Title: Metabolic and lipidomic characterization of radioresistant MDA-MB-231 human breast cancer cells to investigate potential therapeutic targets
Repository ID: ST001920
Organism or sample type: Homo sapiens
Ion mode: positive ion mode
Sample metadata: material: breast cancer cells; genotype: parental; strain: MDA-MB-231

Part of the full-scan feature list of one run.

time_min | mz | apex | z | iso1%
0.91 | 761.2 | 4.2e4 | - | -
0.91 | 595.1 | 4.2e4 | - | -
0.92 | 803.3 | 8.9e4 | - | -
0.92 | 786.1 | 4.0e4 | - | -
0.93 | 819.9 | 4.7e4 | - | -
0.93 | 819.6 | 4.6e4 | - | -
0.93 | 1011.5 | 1.1e5 | - | -
0.93 | 786.8 | 1.1e5 | - | -
0.94 | 1013.7 | 3.5e4 | - | -
0.94 | 594.9 | 4.6e4 | - | -
0.94 | 610.9 | 4.5e4 | - | -
0.94 | 593.0 | 3.6e4 | - | -
0.95 | 787.1 | 9.6e4 | - | -
0.95 | 720.4 | 3.9e4 | 1 | 56
0.95 | 732.6 | 6.7e4 | - | -
0.95 | 761.5 | 6.2e4 | - | -
0.95 | 804.3 | 5.5e4 | - | -
0.95 | 761.3 | 4.2e4 | - | -
0.96 | 1011.4 | 1.2e5 | - | -
0.96 | 786.5 | 9.7e4 | - | -
0.96 | 819.2 | 6.4e4 | - | -
0.96 | 802.6 | 9.1e4 | - | -
0.96 | 800.4 | 6.0e4 | - | -
0.96 | 818.2 | 3.6e4 | - | -
0.96 | 801.2 | 7.3e4 | 1 | 74
0.96 | 789.1 | 3.9e4 | - | -
0.97 | 1011.0 | 9.1e4 | - | -
0.97 | 787.7 | 7.5e4 | 1 | 80
0.97 | 786.1 | 4.3e4 | - | -
0.97 | 608.7 | 3.6e4 | - | -
0.97 | 819.0 | 6.6e4 | - | -
0.97 | 507.6 | 5.0e4 | 1 | 51
0.97 | 758.8 | 4.9e4 | - | -
0.97 | 802.6 | 8.7e4 | - | -
0.97 | 608.9 | 4.1e4 | - | -
0.98 | 786.2 | 7.1e4 | - | -
0.98 | 732.5 | 6.4e4 | - | -
0.98 | 1013.3 | 5.5e4 | - | -
0.98 | 720.2 | 4.2e4 | - | -
0.99 | 787.7 | 6.5e4 | - | -
0.99 | 507.6 | 5.2e4 | - | -
0.99 | 1013.5 | 4.7e4 | - | -
0.99 | 818.6 | 4.8e4 | - | -
0.99 | 801.9 | 6.4e4 | - | -
0.99 | 787.2 | 9.7e4 | - | -
0.99 | 1010.1 | 4.1e4 | - | -
1.00 | 803.2 | 9.9e4 | 1 | 47
1.00 | 787.2 | 9.6e4 | - | -
1.00 | 760.8 | 8.0e4 | - | -
1.00 | 819.1 | 6.3e4 | - | -
1.01 | 578.7 | 3.7e4 | - | -
1.01 | 720.5 | 4.4e4 | - | -
1.01 | 804.0 | 6.0e4 | 1 | 50
1.02 | 563.2 | 4.0e4 | - | -
1.02 | 759.7 | 3.9e4 | - | -
1.02 | 1010.6 | 5.1e4 | - | -
1.02 | 803.4 | 8.7e4 | - | -
1.02 | 563.2 | 4.2e4 | - | -
1.03 | 786.9 | 1.2e5 | - | -
1.03 | 819.8 | 4.5e4 | - | -
1.03 | 761.0 | 7.1e4 | - | -
1.03 | 802.0 | 6.8e4 | - | -
1.04 | 1011.3 | 1.2e5 | - | -
1.04 | 804.3 | 5.1e4 | 1 | 40
1.04 | 1013.4 | 4.6e4 | - | -
1.04 | 610.9 | 4.3e4 | - | -
1.04 | 787.3 | 1.1e5 | 1 | 65
1.04 | 786.1 | 4.4e4 | - | -
1.05 | 1012.5 | 8.8e4 | - | -
1.05 | 761.5 | 6.1e4 | - | -
1.05 | 732.5 | 5.9e4 | - | -
1.05 | 818.7 | 5.8e4 | - | -
1.05 | 789.2 | 4.1e4 | 1 | 48
1.05 | 1010.8 | 7.3e4 | - | -
1.06 | 786.5 | 1.1e5 | - | -
1.06 | 818.9 | 7.8e4 | 1 | 63
1.06 | 788.0 | 6.7e4 | - | -
1.06 | 1012.1 | 9.2e4 | - | -
1.06 | 802.3 | 4.9e4 | - | -
1.06 | 1011.3 | 1.4e5 | 1 | 60
1.07 | 800.7 | 6.9e4 | - | -
1.07 | 760.1 | 5.4e4 | - | -
1.07 | 610.9 | 5.3e4 | 1 | 57
1.07 | 760.5 | 1.1e5 | - | -
1.07 | 594.5 | 3.8e4 | - | -
1.08 | 786.0 | 4.1e4 | - | -
1.08 | 800.4 | 5.1e4 | - | -
1.08 | 761.5 | 5.5e4 | 1 | 51
1.08 | 818.2 | 4.0e4 | - | -
1.08 | 1010.3 | 3.7e4 | - | -
1.08 | 746.6 | 3.6e4 | 1 | 56
1.08 | 803.2 | 9.4e4 | - | -
1.09 | 720.3 | 4.6e4 | 1 | 47
1.09 | 758.5 | 3.9e4 | - | -
1.09 | 800.4 | 5.8e4 | - | -
1.09 | 1013.4 | 5.0e4 | - | -
1.10 | 732.5 | 6.2e4 | - | -
1.10 | 820.1 | 4.1e4 | - | -
1.10 | 592.7 | 3.6e4 | - | -
1.10 | 507.7 | 4.5e4 | - | -
1.10 | 784.6 | 4.2e4 | - | -
1.10 | 760.1 | 6.2e4 | - | -
1.10 | 819.6 | 5.2e4 | - | -
1.11 | 720.4 | 4.7e4 | - | -
1.11 | 1013.1 | 5.2e4 | - | -
1.11 | 818.5 | 5.0e4 | - | -
1.11 | 785.9 | 4.2e4 | - | -
1.11 | 782.6 | 4.7e4 | - | -
1.12 | 1010.9 | 9.3e4 | - | -
1.12 | 595.0 | 4.7e4 | 1 | 41
1.12 | 1011.6 | 1.2e5 | 1 | 66
1.12 | 507.6 | 5.7e4 | - | -
1.12 | 1009.3 | 3.6e4 | - | -
1.13 | 803.7 | 8.0e4 | 1 | 58
1.13 | 818.9 | 6.6e4 | - | -
1.13 | 1009.3 | 4.1e4 | 1 | 93
1.13 | 800.9 | 7.1e4 | - | -
1.13 | 775.1 | 3.8e4 | - | -
1.13 | 1013.3 | 4.7e4 | - | -
1.14 | 578.7 | 3.7e4 | - | -
1.14 | 611.0 | 4.1e4 | - | -
1.14 | 819.6 | 4.2e4 | - | -
1.14 | 801.2 | 6.5e4 | - | -
1.15 | 720.6 | 4.0e4 | 1 | 46
1.15 | 1010.9 | 9.7e4 | - | -
1.15 | 758.5 | 3.9e4 | - | -
1.15 | 732.5 | 5.6e4 | 1 | 48
1.16 | 802.3 | 6.4e4 | - | -
1.16 | 761.5 | 6.3e4 | - | -
1.16 | 595.5 | 3.7e4 | - | -
1.16 | 817.0 | 3.7e4 | - | -
1.16 | 1013.6 | 4.6e4 | - | -
1.16 | 594.6 | 3.9e4 | - | -
1.16 | 507.8 | 3.7e4 | - | -
1.16 | 592.8 | 3.8e4 | - | -
1.17 | 578.8 | 4.0e4 | - | -
1.17 | 1011.5 | 1.1e5 | - | -
1.17 | 760.0 | 5.6e4 | - | -
1.17 | 733.5 | 4.1e4 | - | -
1.17 | 563.2 | 4.0e4 | 1 | 54
1.17 | 594.8 | 4.2e4 | - | -
1.17 | 818.3 | 4.5e4 | - | -
1.18 | 761.4 | 5.7e4 | - | -
1.18 | 801.4 | 6.3e4 | - | -
1.18 | 732.7 | 5.4e4 | - | -
1.18 | 1010.9 | 9.8e4 | - | -
1.18 | 1012.4 | 9.5e4 | - | -
1.19 | 788.2 | 8.1e4 | 1 | 48
1.19 | 800.9 | 7.7e4 | - | -
1.19 | 507.6 | 6.2e4 | - | -
1.19 | 817.6 | 3.5e4 | - | -
1.19 | 800.3 | 5.4e4 | - | -
1.20 | 1010.9 | 8.5e4 | - | -
1.20 | 761.0 | 7.0e4 | - | -
1.20 | 819.1 | 6.3e4 | 1 | 61
1.20 | 802.9 | 9.8e4 | - | -
1.20 | 786.2 | 6.6e4 | - | -
1.21 | 594.8 | 4.4e4 | - | -
1.21 | 760.6 | 1.1e5 | - | -
1.21 | 1011.9 | 1.0e5 | - | -
1.21 | 609.3 | 3.7e4 | - | -
1.22 | 787.5 | 8.6e4 | - | -
1.22 | 1012.1 | 8.4e4 | 1 | 77
1.22 | 608.7 | 3.7e4 | - | -
1.22 | 800.7 | 7.8e4 | - | -
1.22 | 802.5 | 7.3e4 | - | -
1.23 | 785.9 | 3.8e4 | - | -
1.23 | 804.1 | 5.8e4 | - | -
1.23 | 1009.5 | 3.6e4 | - | -
1.23 | 734.5 | 3.6e4 | - | -
1.24 | 800.9 | 7.9e4 | - | -
1.24 | 786.2 | 6.4e4 | - | -
1.24 | 732.5 | 5.5e4 | - | -
1.24 | 760.7 | 9.7e4 | - | -
1.24 | 720.5 | 5.3e4 | - | -
1.24 | 1011.3 | 1.4e5 | - | -
1.24 | 507.6 | 5.8e4 | - | -
1.24 | 788.9 | 4.8e4 | 1 | 49
1.25 | 788.3 | 5.7e4 | - | -
1.25 | 802.7 | 9.0e4 | - | -
1.25 | 610.8 | 4.7e4 | - | -
1.25 | 578.8 | 3.6e4 | - | -
1.25 | 819.1 | 6.5e4 | - | -
1.25 | 784.6 | 3.8e4 | - | -
1.25 | 506.6 | 1.4e5 | - | -
1.25 | 786.9 | 1.1e5 | - | -
1.25 | 802.9 | 1.0e5 | - | -
1.26 | 1012.2 | 9.1e4 | 1 | 64
1.26 | 761.5 | 5.6e4 | - | -
1.26 | 818.7 | 5.5e4 | 1 | 81
1.26 | 1009.4 | 4.3e4 | - | -
1.26 | 563.1 | 3.7e4 | - | -
1.27 | 800.2 | 4.9e4 | - | -
1.27 | 758.1 | 3.6e4 | - | -
1.27 | 732.6 | 5.4e4 | - | -
1.27 | 758.5 | 4.1e4 | - | -
1.27 | 818.1 | 4.1e4 | - | -
1.27 | 609.9 | 3.7e4 | - | -
1.28 | 1010.6 | 6.2e4 | - | -
1.28 | 592.9 | 3.7e4 | - | -
1.28 | 563.2 | 3.8e4 | - | -
1.28 | 609.1 | 4.2e4 | - | -
1.28 | 720.3 | 3.9e4 | - | -
1.28 | 734.6 | 3.6e4 | - | -
1.29 | 787.3 | 9.2e4 | - | -
1.29 | 803.8 | 7.7e4 | - | -
1.29 | 820.1 | 4.4e4 | - | -
1.29 | 1011.3 | 1.2e5 | - | -
1.29 | 507.7 | 6.2e4 | - | -
1.30 | 1009.2 | 4.0e4 | - | -
1.30 | 507.6 | 5.5e4 | 1 | 49
1.30 | 761.5 | 5.3e4 | - | -
1.30 | 758.5 | 4.0e4 | - | -
1.31 | 788.0 | 7.1e4 | - | -
1.31 | 804.2 | 6.4e4 | - | -
1.31 | 819.4 | 6.4e4 | - | -
1.31 | 801.9 | 5.8e4 | - | -
1.31 | 818.9 | 7.3e4 | - | -
1.31 | 732.5 | 5.6e4 | - | -
1.32 | 784.7 | 3.8e4 | 1 | 65
1.32 | 608.8 | 3.6e4 | - | -
1.32 | 802.4 | 7.6e4 | - | -
1.32 | 786.6 | 9.6e4 | - | -
1.32 | 801.0 | 7.6e4 | - | -
1.32 | 1010.7 | 5.5e4 | - | -
1.33 | 787.0 | 1.1e5 | - | -
1.33 | 761.6 | 6.0e4 | - | -
1.33 | 1013.1 | 6.5e4 | - | -
1.33 | 758.6 | 3.8e4 | - | -
1.34 | 594.8 | 4.5e4 | - | -
1.34 | 507.6 | 5.0e4 | - | -
1.34 | 785.8 | 4.1e4 | - | -
1.34 | 1012.2 | 8.7e4 | - | -
1.34 | 801.3 | 7.1e4 | - | -
1.34 | 760.1 | 3.7e4 | - | -
1.34 | 804.5 | 4.6e4 | - | -
1.34 | 803.9 | 5.8e4 | 1 | 45
1.35 | 578.6 | 3.9e4 | - | -
1.35 | 720.6 | 3.7e4 | - | -
1.35 | 1009.3 | 3.6e4 | 1 | 82
1.35 | 610.4 | 3.6e4 | - | -
1.35 | 788.8 | 5.4e4 | - | -
1.36 | 819.3 | 6.3e4 | - | -
1.36 | 732.5 | 6.1e4 | 1 | 40
1.36 | 803.2 | 9.8e4 | - | -
1.36 | 785.9 | 4.1e4 | - | -
1.36 | 787.0 | 1.1e5 | - | -
1.36 | 1013.8 | 3.9e4 | - | -
1.37 | 802.6 | 7.4e4 | - | -
1.37 | 720.4 | 4.4e4 | - | -
1.37 | 818.7 | 5.4e4 | - | -
1.37 | 804.9 | 4.1e4 | 1 | 49
1.37 | 610.7 | 4.0e4 | - | -
1.37 | 801.2 | 7.9e4 | - | -
1.38 | 786.7 | 1.1e5 | - | -
1.38 | 761.3 | 4.6e4 | - | -
1.38 | 595.2 | 4.0e4 | 1 | 55
1.38 | 1013.4 | 5.0e4 | - | -
1.38 | 800.7 | 6.7e4 | - | -
1.38 | 786.1 | 4.5e4 | - | -
1.39 | 817.1 | 3.6e4 | - | -
1.39 | 819.5 | 5.4e4 | - | -
1.39 | 608.6 | 3.8e4 | - | -
1.39 | 746.5 | 3.8e4 | - | -
1.40 | 1011.6 | 1.2e5 | - | -
1.40 | 1012.2 | 8.5e4 | - | -
1.40 | 1010.8 | 8.5e4 | - | -
1.40 | 732.6 | 6.4e4 | - | -
1.40 | 610.7 | 4.1e4 | - | -
1.40 | 563.2 | 3.7e4 | - | -
1.40 | 760.0 | 4.3e4 | - | -
1.40 | 758.5 | 3.9e4 | - | -
1.41 | 787.2 | 9.0e4 | 1 | 68
1.41 | 803.9 | 6.8e4 | - | -
1.41 | 720.4 | 4.0e4 | - | -
1.41 | 563.2 | 3.7e4 | - | -
1.41 | 1011.3 | 1.3e5 | - | -
1.41 | 800.8 | 7.0e4 | - | -
1.41 | 1009.5 | 3.8e4 | - | -
1.42 | 611.2 | 3.8e4 | - | -
1.42 | 787.2 | 1.1e5 | - | -
1.42 | 820.3 | 4.3e4 | - | -
1.42 | 789.1 | 4.5e4 | - | -
1.42 | 760.5 | 9.4e4 | - | -
1.42 | 784.5 | 4.1e4 | - | -
1.43 | 1013.6 | 5.5e4 | - | -
1.43 | 803.1 | 1.0e5 | - | -
1.43 | 761.7 | 5.9e4 | - | -
1.44 | 802.1 | 6.1e4 | - | -
1.44 | 507.7 | 4.6e4 | - | -
1.44 | 803.4 | 7.3e4 | - | -
1.44 | 818.9 | 6.4e4 | - | -
1.44 | 819.0 | 6.4e4 | - | -
1.44 | 1013.2 | 5.7e4 | - | -
1.44 | 594.9 | 4.8e4 | - | -
1.45 | 1011.2 | 1.2e5 | - | -
1.45 | 786.6 | 1.0e5 | - | -
1.45 | 610.3 | 3.9e4 | - | -
1.45 | 578.6 | 3.6e4 | - | -
1.45 | 787.5 | 9.4e4 | - | -
1.46 | 1012.2 | 8.1e4 | - | -
1.46 | 507.6 | 6.1e4 | - | -
1.46 | 802.5 | 8.3e4 | 1 | 73
1.46 | 803.9 | 5.9e4 | - | -
1.46 | 789.2 | 3.6e4 | - | -
1.46 | 758.6 | 4.2e4 | - | -
1.46 | 817.0 | 3.6e4 | - | -
1.47 | 732.5 | 5.9e4 | - | -
1.47 | 1010.6 | 4.3e4 | - | -
1.47 | 820.0 | 5.0e4 | - | -
1.47 | 1009.6 | 3.5e4 | - | -
1.47 | 802.7 | 6.8e4 | - | -
1.47 | 818.6 | 5.7e4 | - | -
1.48 | 800.2 | 4.2e4 | - | -
1.48 | 804.2 | 5.8e4 | - | -
1.49 | 506.7 | 1.2e5 | - | -
1.49 | 786.7 | 1.1e5 | - | -
1.49 | 1010.4 | 5.5e4 | - | -
1.49 | 720.5 | 3.9e4 | - | -
1.49 | 563.1 | 3.7e4 | 1 | 43
1.49 | 760.5 | 1.0e5 | - | -
1.49 | 801.9 | 5.4e4 | - | -
1.49 | 1012.9 | 6.8e4 | - | -
1.49 | 611.3 | 3.5e4 | - | -
1.50 | 507.6 | 4.8e4 | - | -
1.50 | 761.5 | 5.6e4 | - | -
1.50 | 799.8 | 3.6e4 | - | -
1.51 | 733.6 | 3.9e4 | - | -
1.51 | 1009.4 | 3.7e4 | - | -
1.51 | 1011.4 | 1.3e5 | - | -
1.51 | 803.5 | 7.0e4 | - | -
1.51 | 610.6 | 3.8e4 | - | -
1.51 | 594.5 | 3.6e4 | - | -
1.51 | 595.1 | 3.7e4 | - | -
1.52 | 786.5 | 9.5e4 | - | -
1.52 | 507.6 | 6.2e4 | - | -
1.52 | 804.1 | 6.0e4 | - | -
1.52 | 761.9 | 4.2e4 | - | -
1.52 | 610.9 | 5.4e4 | - | -
1.52 | 720.4 | 3.6e4 | 1 | 74
1.52 | 802.4 | 8.8e4 | - | -
1.52 | 803.1 | 1.0e5 | - | -
1.53 | 732.5 | 6.3e4 | - | -
1.53 | 608.9 | 4.2e4 | - | -
1.54 | 801.0 | 8.4e4 | - | -
1.54 | 1012.4 | 8.8e4 | - | -
1.54 | 1012.5 | 8.4e4 | - | -
1.54 | 819.2 | 6.2e4 | - | -
1.55 | 786.9 | 1.1e5 | - | -
1.55 | 803.7 | 5.4e4 | - | -
1.55 | 1010.6 | 5.1e4 | - | -
1.55 | 594.7 | 4.4e4 | - | -
1.55 | 820.1 | 4.3e4 | - | -
1.55 | 610.1 | 3.9e4 | - | -
1.55 | 760.5 | 1.0e5 | 1 | 57
1.55 | 1010.2 | 3.8e4 | - | -
1.56 | 1011.7 | 1.1e5 | - | -
1.56 | 1011.0 | 1.0e5 | - | -
1.56 | 720.4 | 4.8e4 | - | -
1.56 | 1009.5 | 3.7e4 | - | -
1.57 | 804.3 | 5.8e4 | - | -
1.57 | 611.2 | 3.9e4 | - | -
1.57 | 801.0 | 7.7e4 | - | -
1.57 | 732.3 | 4.0e4 | - | -
1.57 | 1085.6 | 4.0e4 | - | -
1.58 | 800.4 | 7.1e4 | - | -
1.58 | 787.0 | 1.0e5 | - | -
1.58 | 1011.7 | 1.0e5 | - | -
1.58 | 1009.3 | 4.4e4 | - | -
1.58 | 1012.3 | 8.6e4 | - | -
1.58 | 563.2 | 3.9e4 | - | -
1.59 | 819.0 | 6.8e4 | - | -
1.59 | 802.6 | 8.3e4 | - | -
1.59 | 1010.4 | 4.1e4 | - | -
1.59 | 610.4 | 3.9e4 | - | -
1.59 | 732.6 | 6.4e4 | - | -
1.59 | 507.6 | 6.4e4 | - | -
1.59 | 595.0 | 4.1e4 | - | -
1.59 | 608.9 | 3.8e4 | - | -
1.60 | 761.1 | 5.6e4 | - | -
1.60 | 784.6 | 3.6e4 | - | -
1.60 | 1011.3 | 1.3e5 | - | -
1.60 | 506.6 | 1.4e5 | - | -
1.60 | 732.5 | 5.9e4 | - | -
1.60 | 1013.5 | 4.7e4 | - | -
1.60 | 609.3 | 3.7e4 | - | -
1.60 | 758.5 | 3.5e4 | - | -
1.61 | 1012.7 | 7.7e4 | - | -
1.61 | 786.3 | 7.3e4 | - | -
1.61 | 804.6 | 3.8e4 | - | -
1.61 | 785.9 | 3.8e4 | - | -
1.61 | 1010.9 | 9.7e4 | - | -
1.61 | 818.2 | 3.9e4 | - | -
1.62 | 594.8 | 4.3e4 | - | -
1.62 | 608.6 | 4.3e4 | - | -
1.62 | 563.1 | 4.1e4 | - | -
1.62 | 818.6 | 6.5e4 | - | -
1.62 | 758.6 | 4.0e4 | - | -
1.63 | 578.6 | 4.1e4 | - | -
1.63 | 803.3 | 9.2e4 | - | -
